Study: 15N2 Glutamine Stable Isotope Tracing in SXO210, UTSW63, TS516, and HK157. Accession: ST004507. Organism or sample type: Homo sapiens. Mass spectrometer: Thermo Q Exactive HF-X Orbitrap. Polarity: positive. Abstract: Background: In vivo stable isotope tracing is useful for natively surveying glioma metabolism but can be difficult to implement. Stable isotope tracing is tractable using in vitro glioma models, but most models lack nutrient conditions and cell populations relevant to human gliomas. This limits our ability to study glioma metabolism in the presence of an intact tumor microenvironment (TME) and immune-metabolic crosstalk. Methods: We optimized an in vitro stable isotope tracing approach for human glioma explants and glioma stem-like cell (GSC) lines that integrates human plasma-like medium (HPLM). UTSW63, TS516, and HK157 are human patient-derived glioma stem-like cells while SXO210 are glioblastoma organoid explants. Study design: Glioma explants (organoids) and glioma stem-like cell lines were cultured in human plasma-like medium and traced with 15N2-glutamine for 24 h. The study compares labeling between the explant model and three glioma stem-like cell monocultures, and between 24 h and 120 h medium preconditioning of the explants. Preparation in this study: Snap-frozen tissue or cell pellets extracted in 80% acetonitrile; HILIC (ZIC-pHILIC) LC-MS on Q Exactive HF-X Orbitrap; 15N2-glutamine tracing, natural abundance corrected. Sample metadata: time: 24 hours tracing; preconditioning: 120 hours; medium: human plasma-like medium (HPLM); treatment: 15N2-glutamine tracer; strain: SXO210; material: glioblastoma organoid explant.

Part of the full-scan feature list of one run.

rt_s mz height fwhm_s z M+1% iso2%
133 180.174 5.2e5 7 - - -
133 508.339 4.4e5 10 - - -
133 261.127 3.8e5 14 - - -
133 100.112 3.5e5 12 - - -
133 490.352 3.3e5 12 - - -
133 99.580 2.6e5 12 - - -
134 105.042 1.1e6 9 - - -
134 309.126 6.3e5 14 - - -
134 462.211 6.1e5 14 - - -
134 301.284 4.5e5 12 - - -
134 356.279 4.2e5 17 - - -
134 162.112 3.8e5 18 - - -
134 190.144 3.1e5 8 - - -
134 93.077 2.7e5 5 - - -
134 95.085 2.6e5 5 - - -
135 146.980 1.2e6 8 - - -
135 104.107 8.9e5 5 - - -
135 198.185 8.4e5 8 - - -
135 503.296 8.0e5 10 - - -
135 384.310 6.8e5 14 - - -
135 358.295 6.7e5 8 - - -
135 235.121 6.6e5 20 - - -
135 266.172 6.1e5 5 - - -
135 441.331 5.6e5 18 - - -
135 274.164 5.3e5 9 - - -
135 396.332 4.0e5 11 - - -
135 496.133 3.3e5 8 - - -
135 127.087 3.1e5 6 - - -
135 93.076 3.0e5 8 - - -
135 218.211 2.8e5 15 - - -
135 456.368 2.6e5 7 - - -
135 174.112 2.5e5 7 - - -
135 560.309 2.1e5 7 - - -
136 510.355 9.6e5 16 1 40 -
136 492.368 9.0e5 18 - - -
136 85.028 6.8e5 6 - - -
136 207.124 6.2e5 22 - - -
136 991.674 5.9e5 6 - - -
136 763.595 5.4e5 11 - - -
136 496.545 4.6e5 8 - - -
136 354.285 4.0e5 26 - - -
136 262.201 3.7e5 19 - - -
136 815.698 3.0e5 8 - - -
136 495.386 2.6e5 8 - - -
136 628.382 2.6e5 11 - - -
136 118.065 2.5e5 7 - - -
137 240.232 1.3e6 10 - - -
137 361.274 5.8e5 10 - - -
137 430.352 5.3e5 9 - - -
137 526.292 5.2e5 12 - - -
137 558.524 3.2e5 16 - - -
139 438.320 1.4e6 10 1 33 -
139 123.047 1.1e6 7 - - -
139 326.378 1.0e6 17 1 30 -
139 123.062 9.5e5 6 - - -
139 339.289 6.4e5 10 - - -
139 341.305 6.2e5 8 - - -
139 478.328 5.4e5 15 - - -
139 281.149 5.2e5 16 - - -
139 452.313 5.2e5 9 - - -
139 192.123 3.1e5 9 - - -
140 468.308 1.4e6 9 1 35 -
140 113.071 1.1e6 7 - - -
140 119.060 8.4e5 6 - - -
140 468.344 8.2e5 15 - - -
141 123.059 1.0e6 9 - - -
141 154.086 9.3e5 14 - - -
141 816.574 8.6e5 10 1 48 -
141 123.044 8.6e5 6 - - -
141 412.305 7.0e5 8 - - -
141 388.394 6.2e5 14 - - -
141 842.586 5.7e5 20 - - -
141 123.048 5.5e5 18 - - -
141 164.082 4.3e5 11 - - -
141 834.525 3.5e5 13 - - -
141 685.390 3.1e5 7 - - -
141 460.414 2.7e5 15 - - -
141 762.528 2.7e5 15 - - -
141 116.070 2.5e5 7 - - -
141 272.294 2.4e5 13 - - -
141 77.786 2.0e5 6 - - -
142 123.051 6.0e5 11 - - -
142 209.041 5.3e5 6 - - -
142 653.550 3.9e5 30 - - -
143 332.350 7.4e5 14 - - -
143 332.354 7.1e5 8 - - -
143 279.090 6.1e5 13 - - -
143 332.381 4.3e5 13 - - -
143 440.312 3.5e5 7 - - -
143 828.515 3.0e5 17 - - -
143 370.367 2.7e5 6 - - -
144 386.289 1.2e6 16 - - -
144 332.442 1.0e6 19 - - -
144 123.060 6.8e5 10 - - -
144 104.071 5.9e5 96 - - -
144 104.016 3.2e5 8 - - -
145 770.566 3.7e5 31 - - -
145 706.593 2.8e5 9 - - -
146 83.081 1.0e6 16 - - -
146 83.082 6.3e5 15 - - -
